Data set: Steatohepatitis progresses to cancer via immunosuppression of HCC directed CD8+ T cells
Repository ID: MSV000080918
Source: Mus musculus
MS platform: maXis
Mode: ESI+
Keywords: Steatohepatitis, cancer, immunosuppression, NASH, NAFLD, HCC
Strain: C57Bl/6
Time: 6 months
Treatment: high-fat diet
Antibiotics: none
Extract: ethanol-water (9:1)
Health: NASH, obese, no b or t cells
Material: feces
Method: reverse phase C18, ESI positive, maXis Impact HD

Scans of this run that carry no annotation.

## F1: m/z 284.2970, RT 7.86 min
```text
284.297=100
271.128=27
154.943=25
266.282=24
280.130=19
243.131=11
172.956=9
184.073=9
228.982=9
138.831=9
149.136=9
113.963=9
136.938=8
102.066=8
238.942=8
272.158=8
96.065=8
170.909=7
```

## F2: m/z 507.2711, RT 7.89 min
```text
507.270=100
504.343=48
184.074=27
365.307=26
313.273=25
505.344=24
195.005=22
445.268=19
314.275=17
176.996=14
104.106=13
339.293=11
121.101=10
505.384=9
415.231=7
146.986=6
337.277=6
270.046=6
```

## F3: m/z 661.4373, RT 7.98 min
```text
229.156=100
661.436=31
230.159=8
337.279=4
```

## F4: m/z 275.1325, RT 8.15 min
```text
254.126=100
263.135=92
246.988=83
109.101=68
272.141=67
152.015=52
247.227=51
255.137=49
154.013=44
220.109=44
190.973=43
83.086=39
254.153=39
253.073=37
159.119=36
174.099=36
184.072=36
264.141=36
```

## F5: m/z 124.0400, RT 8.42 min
```text
124.039=100
84.957=3
```

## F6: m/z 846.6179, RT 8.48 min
```text
546.354=100
547.357=29
487.281=28
488.282=7
104.107=6
548.360=5
```

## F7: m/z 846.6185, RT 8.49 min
```text
546.353=100
487.279=36
547.357=30
488.285=9
104.107=9
341.306=6
548.360=5
```

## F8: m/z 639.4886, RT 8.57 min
```text
639.486=100
357.233=96
339.220=87
340.227=30
375.242=24
358.237=16
321.214=11
376.247=7
636.456=5
322.218=5
636.347=5
123.117=4
313.271=4
637.441=4
167.109=4
```

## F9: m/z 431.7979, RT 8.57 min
```text
431.799=100
132.102=29
429.325=24
357.235=20
299.677=18
184.077=18
339.224=14
291.171=12
366.313=12
314.069=8
430.242=8
149.195=7
298.287=7
166.054=7
343.230=7
86.095=7
131.002=7
355.191=6
```

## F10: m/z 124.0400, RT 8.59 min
```text
124.040=100
81.071=2
```

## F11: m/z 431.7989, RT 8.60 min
```text
429.324=100
431.803=85
357.236=25
339.217=23
366.301=21
184.077=21
132.103=18
375.245=18
429.267=17
166.056=16
286.137=13
219.138=10
386.421=9
355.198=9
423.765=9
300.678=9
413.271=8
389.265=8
```

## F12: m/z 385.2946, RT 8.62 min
```text
385.296=100
357.233=8
383.332=5
375.248=4
296.282=4
338.351=4
323.227=4
339.272=3
101.073=3
218.170=3
121.104=3
383.276=3
91.051=3
95.089=3
111.109=3
269.154=3
208.141=3
278.275=3
```

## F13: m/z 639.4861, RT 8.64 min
```text
357.232=100
639.484=100
339.223=72
375.245=39
358.237=20
340.224=17
637.488=7
300.133=7
313.269=6
104.104=6
486.815=6
339.296=5
353.152=5
361.211=5
344.705=5
487.822=5
486.323=5
636.435=5
```

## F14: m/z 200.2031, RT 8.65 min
```text
200.205=100
163.152=11
83.087=6
187.118=6
146.107=5
84.080=5
81.070=4
```

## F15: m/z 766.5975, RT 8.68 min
```text
466.330=100
294.319=27
467.330=25
468.342=10
312.328=8
295.323=5
```

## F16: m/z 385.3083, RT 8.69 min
```text
385.306=100
109.102=13
339.270=12
375.239=11
235.182=10
235.137=10
339.229=10
367.331=10
147.113=9
373.236=9
383.223=9
130.100=8
339.667=8
351.661=8
111.082=7
95.087=7
195.146=7
343.227=7
```

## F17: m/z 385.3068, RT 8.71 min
```text
357.238=100
342.244=86
271.250=81
133.065=71
339.228=67
149.132=62
249.187=62
323.258=60
334.281=55
275.167=53
142.077=48
338.348=48
345.158=48
303.234=47
200.133=45
270.243=45
229.145=43
133.096=41
```

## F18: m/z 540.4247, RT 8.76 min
```text
540.425=100
340.322=48
283.266=33
184.075=18
366.317=11
341.330=10
123.117=10
284.269=8
538.395=7
538.305=5
381.321=5
524.388=5
131.067=4
537.251=4
367.326=4
523.389=4
118.085=4
185.075=4
```

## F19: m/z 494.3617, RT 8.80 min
```text
492.349=100
494.365=91
451.313=33
320.329=31
98.984=29
229.054=22
155.011=18
491.291=13
355.312=12
475.376=12
139.037=11
187.147=11
402.898=11
356.329=11
123.125=10
184.083=10
239.143=10
173.029=10
```

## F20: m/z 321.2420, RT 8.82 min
```text
321.244=100
121.106=9
131.004=9
135.117=9
295.201=8
303.228=8
181.025=8
207.175=7
161.136=7
261.086=7
149.132=7
225.060=6
287.292=6
205.040=6
282.303=6
305.248=6
306.248=6
319.162=6
```

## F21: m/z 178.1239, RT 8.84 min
```text
178.127=100
119.052=18
149.019=17
119.084=15
152.994=13
91.049=13
169.017=10
161.113=9
168.009=9
161.032=8
```

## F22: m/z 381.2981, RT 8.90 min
```text
381.299=100
363.296=7
202.130=6
273.132=5
297.188=5
346.292=5
379.239=5
322.270=5
118.089=5
100.074=4
178.119=4
337.208=4
83.086=4
174.127=4
339.240=4
137.061=4
291.114=4
337.672=4
```

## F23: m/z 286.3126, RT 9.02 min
```text
286.311=100
284.333=25
243.145=18
242.106=17
109.102=16
249.193=16
81.068=14
249.119=14
145.101=12
173.130=12
217.162=12
165.090=11
272.125=11
277.176=11
149.003=10
149.017=10
265.124=10
175.040=9
```

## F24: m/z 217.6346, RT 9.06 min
```text
206.126=100
149.013=58
197.122=47
131.003=42
95.085=25
116.986=13
215.130=11
112.992=11
81.068=10
98.974=10
104.062=9
109.102=9
120.088=8
135.110=8
172.120=8
201.118=8
208.139=8
117.073=8
```

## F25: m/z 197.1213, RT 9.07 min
```text
149.011=100
167.026=75
131.005=42
161.131=25
116.986=19
83.048=15
169.060=15
152.109=13
145.104=13
133.102=12
194.128=12
149.038=11
150.054=11
81.068=10
131.951=10
173.977=10
95.082=9
125.037=9
```

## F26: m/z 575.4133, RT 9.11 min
```text
575.411=100
573.381=15
148.004=7
314.188=5
572.452=5
313.277=5
309.204=5
276.066=4
429.755=4
538.353=4
356.669=4
561.324=4
260.154=4
211.112=4
322.220=4
518.400=4
277.216=4
403.232=4
```

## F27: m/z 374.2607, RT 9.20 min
```text
374.263=100
337.208=39
355.214=24
197.122=23
263.240=21
338.214=13
149.012=12
95.086=11
81.065=10
265.247=10
337.270=10
167.027=8
195.127=8
265.144=6
319.206=6
277.177=6
123.117=6
338.271=6
```

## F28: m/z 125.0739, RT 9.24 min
```text
125.074=100
84.959=45
116.975=27
81.052=24
115.967=21
100.992=17
83.062=14
```

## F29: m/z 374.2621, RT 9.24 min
```text
263.236=100
245.227=89
79.053=73
355.297=57
295.256=53
109.100=52
217.166=51
337.277=51
357.302=40
285.143=37
355.221=37
117.028=36
211.147=36
226.070=36
197.121=34
281.244=34
360.215=34
231.224=33
```

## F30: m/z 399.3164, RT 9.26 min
```text
399.311=100
397.302=7
159.081=6
397.267=6
81.070=5
355.272=5
238.167=5
356.760=5
106.055=5
334.055=5
357.285=5
380.418=5
397.366=5
189.160=5
289.216=5
136.122=4
159.116=4
193.067=4
```
